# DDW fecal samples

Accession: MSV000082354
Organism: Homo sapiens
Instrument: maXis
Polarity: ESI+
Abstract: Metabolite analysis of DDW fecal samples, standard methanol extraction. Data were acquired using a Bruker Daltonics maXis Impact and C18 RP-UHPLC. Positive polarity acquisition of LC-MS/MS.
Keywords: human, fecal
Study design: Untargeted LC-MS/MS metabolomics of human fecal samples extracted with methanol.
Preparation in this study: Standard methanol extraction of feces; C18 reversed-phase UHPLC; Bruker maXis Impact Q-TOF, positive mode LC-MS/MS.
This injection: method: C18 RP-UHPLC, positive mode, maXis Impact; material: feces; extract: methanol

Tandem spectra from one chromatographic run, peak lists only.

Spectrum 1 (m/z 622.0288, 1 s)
strong (>30%): 622.029
medium (5-30%): 540.006
weak (<5%): 289.944 291.939 331.954 351.959 353.955 393.971 395.966 413.975 415.971 455.987 457.983 475.993 477.989 478.989 541.010 558.017 559.018

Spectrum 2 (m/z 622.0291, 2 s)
strong (>30%): 622.029
medium (5-30%): 540.006
weak (<5%): 289.945 331.952 351.961 353.956 393.971 413.977 415.972 455.986 457.984 475.994 477.988 478.987 541.010 558.016 559.018

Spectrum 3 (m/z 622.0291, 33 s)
strong (>30%): 622.029
medium (5-30%): 540.006
weak (<5%): 289.942 329.959 331.954 351.961 353.954 373.963 393.970 395.964 413.977 415.972 455.986 457.985 475.993 477.989 541.009 558.016

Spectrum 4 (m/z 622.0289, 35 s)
strong (>30%): 622.029
medium (5-30%): 540.006
weak (<5%): 289.944 291.940 331.955 349.963 351.960 353.957 393.970 395.966 411.980 413.976 415.972 455.986 457.980 475.994 477.989 478.988 541.008 558.017 559.019

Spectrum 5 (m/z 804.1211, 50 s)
strong (>30%): 183.100
medium (5-30%): 184.102 644.010
weak (<5%): 622.027

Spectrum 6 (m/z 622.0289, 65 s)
strong (>30%): 622.029
medium (5-30%): 540.006
weak (<5%): 269.937 289.943 331.953 349.963 351.959 353.956 393.969 413.978 415.972 455.987 457.982 475.993 477.989 478.988 541.007 558.017 559.018

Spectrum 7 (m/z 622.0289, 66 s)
strong (>30%): 622.029
medium (5-30%): 540.005
weak (<5%): 287.946 289.943 331.952 351.960 353.955 393.972 413.977 415.972 455.988 457.985 475.994 477.989 478.988 541.009 558.015 559.019

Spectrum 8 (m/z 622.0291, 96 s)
strong (>30%): 622.029
medium (5-30%): 540.006
weak (<5%): 269.938 287.947 289.941 291.938 331.953 351.960 353.955 373.963 393.970 395.968 413.978 415.973 455.988 457.983 475.995 477.990 478.985 541.008 558.016 559.017

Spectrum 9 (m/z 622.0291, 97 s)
strong (>30%): 622.029
medium (5-30%): 477.989 540.007
weak (<5%): 269.937 289.943 331.953 351.960 353.957 393.970 413.976 415.972 455.987 457.984 475.993 478.989 541.008 558.017

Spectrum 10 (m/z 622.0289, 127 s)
strong (>30%): 622.028
medium (5-30%): 540.006
weak (<5%): 289.941 291.939 329.958 331.952 351.961 353.957 393.970 395.967 413.976 415.972 455.987 457.985 475.994 477.988 478.988 541.007 558.017 559.018

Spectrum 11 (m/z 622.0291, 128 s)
strong (>30%): 622.029
medium (5-30%): 540.006
weak (<5%): 289.943 331.953 351.959 353.955 373.964 393.972 413.977 415.974 455.988 457.986 475.994 477.990 541.011 558.017 559.019

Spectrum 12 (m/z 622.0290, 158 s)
strong (>30%): 622.029
medium (5-30%): 540.006
weak (<5%): 289.945 291.940 329.958 331.954 333.950 351.960 353.956 393.971 395.964 413.977 415.971 455.988 457.983 475.995 477.989 478.989 541.008 558.016 559.021

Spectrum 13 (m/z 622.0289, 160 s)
strong (>30%): 622.029
medium (5-30%): 540.006
weak (<5%): 269.937 289.943 331.952 351.959 353.955 393.970 395.966 413.976 415.972 455.987 457.980 475.994 477.989 478.990 541.011 558.017

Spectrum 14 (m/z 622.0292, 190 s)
strong (>30%): 622.029
medium (5-30%): 540.005
weak (<5%): 289.943 291.940 331.954 333.947 351.959 353.954 393.970 413.979 415.972 455.987 457.983 475.994 477.990 541.007 558.017 559.022

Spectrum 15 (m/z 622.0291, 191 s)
strong (>30%): 622.029
medium (5-30%): 540.006
weak (<5%): 287.947 289.942 329.959 331.953 351.959 353.957 393.971 413.977 415.972 455.987 457.985 475.992 477.989 478.989 541.007 558.017

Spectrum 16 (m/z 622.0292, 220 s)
strong (>30%): 622.029
medium (5-30%): 540.006
weak (<5%): 287.948 289.944 290.928 291.938 329.958 331.953 333.949 351.961 353.956 393.969 395.967 413.975 415.973 455.989 457.982 475.994 477.990 478.990 541.007 558.016

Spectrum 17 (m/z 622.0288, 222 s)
strong (>30%): 622.029
medium (5-30%): 540.006
weak (<5%): 289.944 290.928 291.936 331.953 351.959 353.956 393.970 413.977 415.971 455.988 457.985 475.993 477.990 478.988 541.006 558.017

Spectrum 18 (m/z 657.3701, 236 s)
strong (>30%): 657.366
weak (<5%): 602.017 622.029

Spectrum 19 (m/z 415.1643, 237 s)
strong (>30%): 227.059 245.070 263.080
medium (5-30%): 189.045 209.048 228.064 246.071 264.084 281.090 415.166
weak (<5%): 183.032

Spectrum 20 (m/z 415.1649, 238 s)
strong (>30%): 227.061 245.069 263.079
medium (5-30%): 153.021 189.041 209.045 246.071 264.083 415.168

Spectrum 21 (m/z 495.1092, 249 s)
strong (>30%): 197.011 215.022 267.053 285.064 303.030
medium (5-30%): 160.990 179.001 249.042 268.057 286.069 304.032 305.028 459.135
weak (<5%): 163.027 216.027

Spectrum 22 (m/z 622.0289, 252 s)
strong (>30%): 622.029
medium (5-30%): 540.007
weak (<5%): 269.936 287.949 289.943 291.940 331.953 351.961 353.956 393.971 395.966 413.976 415.973 455.987 457.983 475.994 477.989 478.987 541.011 558.017 559.022

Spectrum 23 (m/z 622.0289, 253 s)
strong (>30%): 622.029
medium (5-30%): 540.006
weak (<5%): 289.944 331.954 351.960 353.957 393.972 413.976 415.972 455.986 457.983 475.993 477.990 478.986 541.010 558.017 559.018

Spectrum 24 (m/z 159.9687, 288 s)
strong (>30%): 125.985 141.959 143.998 145.104 149.060 151.068 159.969
medium (5-30%): 150.013

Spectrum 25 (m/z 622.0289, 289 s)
strong (>30%): 622.029
medium (5-30%): 540.005
weak (<5%): 289.942 331.954 351.960 353.954 393.970 413.975 415.974 455.988 457.983 475.994 477.990 478.987 541.010 558.016

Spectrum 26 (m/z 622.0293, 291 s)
strong (>30%): 622.029
medium (5-30%): 540.006
weak (<5%): 289.942 291.939 331.953 333.949 351.961 393.970 413.977 415.972 455.986 457.985 475.992 477.989 478.990 541.009 558.017 559.021

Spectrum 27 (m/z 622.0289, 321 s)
strong (>30%): 622.029
medium (5-30%): 540.006
weak (<5%): 269.938 289.944 331.955 333.947 351.960 353.954 393.970 395.967 413.977 415.973 455.985 457.985 475.994 477.989 541.009 558.016 559.022

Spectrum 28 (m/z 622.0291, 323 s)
strong (>30%): 622.029
medium (5-30%): 540.006
weak (<5%): 287.946 289.946 331.954 351.960 353.957 393.971 413.976 415.972 455.987 457.985 475.995 477.989 478.987 541.007 558.018

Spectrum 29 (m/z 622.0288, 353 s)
strong (>30%): 622.029
medium (5-30%): 540.006
weak (<5%): 289.942 331.953 351.959 353.956 373.966 393.970 395.964 413.976 415.973 455.987 457.983 475.993 477.989 541.010 558.017 559.019

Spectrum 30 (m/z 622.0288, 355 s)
strong (>30%): 622.029
medium (5-30%): 477.989 540.006
weak (<5%): 287.947 289.941 331.953 333.949 351.959 353.955 393.971 395.968 413.976 415.972 455.986 457.981 475.993 478.989 541.009 558.017 559.020
